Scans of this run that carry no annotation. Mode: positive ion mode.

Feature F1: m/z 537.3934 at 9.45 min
- 537.3923 100
- 535.3264 11
- 477.3082 6
- 475.3028 10
- 367.2034 7
- 239.9865 6
- 231.1333 7
- 208.1378 6
- 124.0865 6
- 111.1277 7

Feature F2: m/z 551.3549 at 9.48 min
- 551.3538 100
- 506.3613 12
- 491.3293 20
- 440.2284 26
- 439.2363 39
- 251.1388 12
- 186.0829 16
- 185.0822 45
- 179.1226 13
- 167.0753 13

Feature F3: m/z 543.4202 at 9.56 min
- 543.4215 100
- 434.2489 14
- 370.2565 18
- 258.1319 40
- 245.1015 14
- 240.1207 14
- 185.0833 28
- 183.0683 31
- 167.0732 22
- 139.0770 21

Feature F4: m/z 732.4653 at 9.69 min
- 732.4646 100
- 730.4476 16
- 728.4885 8
- 673.4386 12
- 672.4411 19
- 537.3898 14
- 339.2856 14
- 324.1808 8
- 306.1685 17
- 260.1671 14

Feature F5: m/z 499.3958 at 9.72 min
- 499.3973 100
- 497.3728 15
- 391.2949 10
- 375.3585 9
- 321.1476 8
- 301.2675 8
- 297.1685 8
- 217.1572 10
- 105.0779 11
- 83.0592 10

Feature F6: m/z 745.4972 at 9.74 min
- 745.4963 100
- 742.5397 19
- 686.4816 31
- 685.4785 41
- 663.4881 27
- 379.2209 18
- 230.0877 19
- 215.1376 18
- 184.0763 25
- 117.0959 42

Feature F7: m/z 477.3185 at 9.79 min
- 477.3179 100
- 475.4172 12
- 366.1939 23
- 365.1966 54
- 305.1671 19
- 234.8474 12
- 207.1488 11
- 155.0998 12
- 153.0566 54
- 135.1240 12

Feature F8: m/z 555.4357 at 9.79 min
- 446.2509 100
- 386.2318 35
- 334.1263 54
- 254.1375 81
- 238.1335 33
- 237.1310 33
- 236.1292 99
- 234.1142 65
- 208.1349 35
- 181.1243 43

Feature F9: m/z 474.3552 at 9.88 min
- 474.3545 100
- 471.3277 5
- 430.3638 4
- 365.1997 5
- 363.2319 5
- 362.2304 32
- 250.1096 6
- 232.0896 4
- 171.0644 8
- 153.0620 8

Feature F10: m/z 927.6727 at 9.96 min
- 625.9884 7
- 539.4046 19
- 538.3953 28
- 537.3942 100
- 504.6860 6
- 480.7723 7
- 413.3012 7
- 413.2660 14
- 222.9691 8
- 182.0854 8

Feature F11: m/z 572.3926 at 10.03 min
- 572.3926 100
- 570.4396 14
- 512.3696 16
- 461.2811 16
- 460.2658 36
- 400.2448 28
- 266.1400 15
- 249.1303 20
- 248.1298 18
- 177.0917 14

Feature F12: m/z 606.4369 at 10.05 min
- 606.4341 96
- 434.2905 23
- 364.1776 47
- 336.1817 42
- 323.1714 31
- 322.1648 46
- 276.1615 100
- 258.1504 34
- 235.1319 24
- 149.0943 25

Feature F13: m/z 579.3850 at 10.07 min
- 579.3860 100
- 577.3787 45
- 524.3275 12
- 468.2745 15
- 467.2636 29
- 465.2432 16
- 451.3671 12
- 209.2083 14
- 197.1535 14
- 107.9720 13

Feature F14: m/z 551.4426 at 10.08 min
- 551.4450 66
- 467.3925 96
- 337.2450 62
- 309.2606 50
- 243.1458 100
- 234.1202 47
- 226.1356 43
- 225.1257 48
- 197.1351 69
- 113.1000 47

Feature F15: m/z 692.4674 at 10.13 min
- 692.4686 100
- 690.5240 34
- 689.5080 42
- 689.4529 20
- 632.4484 48
- 611.4708 19
- 498.3398 17
- 386.2065 14
- 317.1693 19
- 87.0487 16

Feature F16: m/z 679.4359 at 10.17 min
- 679.4330 100
- 677.4899 23
- 677.4095 30
- 637.4684 23
- 465.3291 18
- 423.2877 25
- 381.2787 18
- 239.0916 40
- 238.0807 18
- 237.0734 30

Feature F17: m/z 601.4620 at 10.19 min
- 601.4625 100
- 432.3706 14
- 421.2559 20
- 287.0268 13
- 265.1851 16
- 255.0834 14
- 253.1125 13
- 213.1473 13
- 205.1189 17
- 190.1298 15

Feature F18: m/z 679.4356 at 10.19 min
- 679.4357 100
- 677.4170 42
- 620.4142 14
- 465.3307 17
- 436.2772 15
- 369.2224 16
- 353.2157 15
- 313.1590 15
- 255.0882 16
- 239.0891 38

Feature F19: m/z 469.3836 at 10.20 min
- 469.3827 100
- 423.3292 14
- 414.3670 13
- 413.7239 14
- 325.1663 15
- 289.2774 13
- 256.9471 14
- 135.1194 12
- 109.1030 13
- 45.0629 13

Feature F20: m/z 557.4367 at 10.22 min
- 557.4363 100
- 554.5068 4
- 497.5125 3
- 383.1973 4
- 371.1644 5
- 275.2760 3
- 243.0976 3
- 215.1347 3
- 205.1936 3
- 184.8908 5

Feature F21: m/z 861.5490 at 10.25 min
- 731.4133 25
- 637.3002 25
- 581.2361 41
- 563.2253 23
- 528.3015 34
- 527.2975 79
- 472.2394 29
- 471.2364 100
- 416.1741 26
- 415.1737 84

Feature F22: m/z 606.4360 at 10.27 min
- 606.4341 9
- 546.4113 9
- 435.2896 11
- 434.2867 26
- 323.1673 24
- 322.1657 100
- 304.1556 40
- 276.1597 40
- 235.1336 8
- 217.1244 9

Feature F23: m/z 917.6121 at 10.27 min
- 732.4142 31
- 731.4144 56
- 693.3601 55
- 638.3037 49
- 637.2987 61
- 581.2385 73
- 528.3047 50
- 527.2983 100
- 471.2372 100
- 415.1748 77

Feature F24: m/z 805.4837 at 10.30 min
- 731.4276 21
- 619.2930 26
- 581.2300 26
- 563.2234 30
- 528.2975 19
- 527.2910 100
- 472.2372 28
- 471.2367 85
- 416.1750 38
- 415.1738 56

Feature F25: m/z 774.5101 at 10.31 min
- 774.5102 100
- 772.5060 12
- 765.2755 6
- 715.4814 11
- 714.4982 8
- 714.4891 6
- 633.5837 6
- 603.3710 6
- 334.1614 8
- 332.1525 6

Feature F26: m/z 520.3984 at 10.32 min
- 520.3968 61
- 408.2742 33
- 296.1490 33
- 278.1377 34
- 251.1472 26
- 250.1429 100
- 191.1093 31
- 190.1236 25
- 163.1138 25
- 149.0996 28

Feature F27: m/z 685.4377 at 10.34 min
- 685.4359 100
- 576.3497 22
- 513.3605 19
- 309.1522 28
- 308.1490 50
- 295.0791 16
- 259.9750 15
- 256.2386 15
- 251.0944 28
- 87.0553 15

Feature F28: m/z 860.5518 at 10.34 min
- 860.5493 100
- 858.5358 18
- 675.3588 14
- 528.3035 24
- 527.3010 13
- 471.2372 20
- 438.9410 14
- 430.7131 15
- 184.0787 13
- 181.0759 13

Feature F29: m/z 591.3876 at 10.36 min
- 591.3869 100
- 533.3875 15
- 532.3643 14
- 480.2632 18
- 479.2616 33
- 367.1392 14
- 213.0794 36
- 211.0640 16
- 195.0673 18
- 177.0903 25

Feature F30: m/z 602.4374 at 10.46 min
- 602.4343 100
- 600.4247 29
- 493.2787 11
- 491.3172 12
- 490.3127 14
- 433.2515 12
- 421.2552 10
- 314.1714 16
- 225.0785 36
- 207.0646 16

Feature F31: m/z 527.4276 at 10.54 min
- 527.4232 100
- 525.3716 14
- 525.2756 18
- 357.1486 28
- 341.2071 14
- 310.1360 14
- 259.0423 15
- 255.1252 19
- 253.1922 14
- 151.0883 16

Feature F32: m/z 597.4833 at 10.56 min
- 595.4482 21
- 488.2967 31
- 464.9854 13
- 399.2017 14
- 282.1783 16
- 265.1257 45
- 264.1216 100
- 221.0789 15
- 192.1378 19
- 117.0958 14

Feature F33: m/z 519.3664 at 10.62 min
- 519.3627 100
- 517.7427 18
- 517.4282 19
- 517.3853 61
- 471.4277 21
- 407.2447 24
- 349.2299 19
- 253.1770 17
- 184.8895 18
- 123.0991 17

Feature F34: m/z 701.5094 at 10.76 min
- 701.5090 100
- 699.4473 15
- 698.9594 13
- 586.9588 13
- 487.3259 13
- 459.3221 19
- 252.2165 10
- 231.0192 10
- 208.8894 14
- 184.8858 10

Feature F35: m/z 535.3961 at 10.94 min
- 533.3713 23
- 533.2633 20
- 516.4639 17
- 372.1619 17
- 370.6602 17
- 309.8082 21
- 299.3108 28
- 283.2866 20
- 282.2811 100
- 197.9416 20

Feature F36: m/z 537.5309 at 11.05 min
- 535.4412 12
- 535.3193 13
- 371.1637 14
- 363.1787 8
- 299.3059 8
- 283.2793 9
- 282.2767 100
- 281.2913 38
- 148.9863 8
- 129.0614 7

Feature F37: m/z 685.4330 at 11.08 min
- 685.4337 100
- 489.4087 17
- 426.3369 15
- 409.2163 17
- 395.1685 17
- 294.9343 17
- 266.1046 27
- 203.1242 18
- 190.9779 15
- 80.9548 20

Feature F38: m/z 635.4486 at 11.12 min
- 635.4499 100
- 633.4312 30
- 523.3250 19
- 522.3123 10
- 521.3061 13
- 304.1581 6
- 301.0667 5
- 249.0563 5
- 195.0626 6
- 148.9920 6

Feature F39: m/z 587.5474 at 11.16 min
- 587.5480 100
- 585.5111 16
- 516.2228 14
- 479.3063 13
- 447.2959 18
- 380.2418 13
- 186.1243 15
- 137.0587 13
- 90.9828 14
- 80.9675 17

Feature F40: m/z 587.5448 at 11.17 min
- 587.5487 100
- 585.4421 23
- 467.8272 16
- 461.3380 16
- 247.1336 16
- 226.9606 16
- 216.9224 16
- 135.0627 17
- 115.0784 15
- 90.9873 18

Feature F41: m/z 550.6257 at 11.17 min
- 550.6257 100
- 548.4122 17
- 547.3896 18
- 496.1205 18
- 385.1744 22
- 378.2593 16
- 315.1972 17
- 313.1794 81
- 120.0088 16
- 90.9835 16

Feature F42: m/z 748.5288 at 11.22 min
- 748.5292 100
- 741.5200 19
- 688.5081 30
- 683.5776 18
- 666.5250 20
- 636.4151 22
- 633.4387 18
- 291.2317 24
- 228.0850 19
- 133.0897 19

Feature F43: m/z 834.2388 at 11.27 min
- 831.5747 45
- 503.1138 34
- 429.0899 39
- 359.0273 31
- 357.0672 38
- 356.0656 57
- 355.0700 100
- 300.0650 31
- 299.0617 58
- 239.0968 33

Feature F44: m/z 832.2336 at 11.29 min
- 830.5643 41
- 489.0531 17
- 359.0240 13
- 356.0675 48
- 355.0653 100
- 300.0565 14
- 299.0596 32
- 282.0490 16
- 239.0936 23
- 221.0825 16

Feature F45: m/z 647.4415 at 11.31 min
- 647.4410 100
- 587.4200 10
- 535.3209 12
- 475.2984 13
- 304.1535 13
- 286.1438 10
- 229.0711 22
- 212.0721 10
- 211.0592 17
- 193.0488 10

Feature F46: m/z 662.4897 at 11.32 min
- 662.4882 100
- 551.3207 13
- 550.3625 16
- 443.3827 16
- 420.2919 17
- 289.3571 13
- 221.0064 13
- 217.0410 13
- 185.1353 14
- 117.0993 13

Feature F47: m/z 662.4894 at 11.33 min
- 662.4916 100
- 551.3217 18
- 550.3661 16
- 531.4005 12
- 466.3382 13
- 422.2607 13
- 420.3015 23
- 271.1081 16
- 165.0922 12
- 111.0579 12

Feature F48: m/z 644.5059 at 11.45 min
- 519.1844 19
- 424.1276 21
- 423.1903 21
- 391.2768 24
- 214.0764 29
- 213.0780 100
- 193.0470 39
- 185.0807 22
- 167.0768 17
- 149.0612 17

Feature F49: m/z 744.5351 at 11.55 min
- 744.5347 100
- 742.5172 16
- 685.5153 10
- 684.5171 19
- 632.4085 15
- 570.3820 8
- 308.1483 19
- 269.0986 10
- 251.0902 10
- 233.0778 9

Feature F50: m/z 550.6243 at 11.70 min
- 550.6263 100
- 547.4142 9
- 493.3796 9
- 374.9344 9
- 298.3514 12
- 281.1076 9
- 253.0593 9
- 184.9799 9
- 157.0265 11
- 144.0024 9

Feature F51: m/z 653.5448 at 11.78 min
- 651.4050 16
- 437.4170 15
- 282.1359 15
- 265.1247 22
- 264.1242 100
- 236.1246 24
- 225.0801 14
- 221.0100 14
- 163.1124 14
- 156.1785 14

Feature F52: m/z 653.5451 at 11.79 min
- 482.3825 13
- 448.2729 20
- 282.1304 17
- 282.0730 12
- 266.1358 12
- 265.1293 14
- 264.1240 100
- 225.0817 24
- 207.0891 12
- 124.0914 19

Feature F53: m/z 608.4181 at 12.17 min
- 608.4139 100
- 606.4141 12
- 605.4749 14
- 282.3130 22
- 265.1920 11
- 254.2178 11
- 177.1221 14
- 177.0111 12
- 166.1317 11
- 138.1148 13

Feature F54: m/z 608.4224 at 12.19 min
- 608.4237 100
- 606.5240 8
- 521.5919 16
- 520.5815 12
- 483.1655 8
- 371.1594 9
- 282.3186 29
- 273.9761 9
- 220.0381 8
- 99.0976 8

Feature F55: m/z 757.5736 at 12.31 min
- 757.5725 100
- 755.4427 13
- 645.4423 13
- 390.2751 11
- 341.0405 11
- 317.9866 12
- 301.8970 14
- 282.0802 11
- 243.9832 11
- 115.1219 14

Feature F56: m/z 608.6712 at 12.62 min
- 606.4440 19
- 605.3810 26
- 438.1123 19
- 431.1832 16
- 419.2594 16
- 282.3174 100
- 264.2453 18
- 157.1042 18
- 115.0830 18
- 107.9700 17

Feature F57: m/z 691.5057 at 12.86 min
- 691.5006 100
- 689.5433 12
- 689.4876 33
- 689.4238 11
- 689.3856 7
- 580.3923 11
- 579.3787 12
- 578.3710 8
- 577.3651 8
- 487.4329 6

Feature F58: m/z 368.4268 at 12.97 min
- 368.4263 100
- 324.3281 32
- 257.2232 15
- 255.1043 15
- 213.1170 16
- 211.1541 14
- 169.2059 15
- 133.1056 16
- 106.0887 14
- 82.9508 17

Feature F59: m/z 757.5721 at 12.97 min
- 757.5751 100
- 647.5187 15
- 646.4266 13
- 432.2375 16
- 359.2308 14
- 262.8293 13
- 216.9207 14
- 200.1209 15
- 185.1160 19
- 162.9989 14

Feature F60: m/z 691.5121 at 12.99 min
- 691.5130 100
- 689.5790 13
- 689.4956 68
- 580.3860 13
- 579.3799 18
- 577.3685 26
- 465.2384 18
- 359.1283 16
- 237.1472 13
- 226.9518 15

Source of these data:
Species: Mus musculus
Instrument: maXis
Sample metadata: blank or medium control
Sample: extract: methanol-water (7:3); material: duodenum tissue; method: C18 reverse phase, ESI positive, maXis impact HD
Dataset: GF vs. SPF Mouse Duodenum
MassIVE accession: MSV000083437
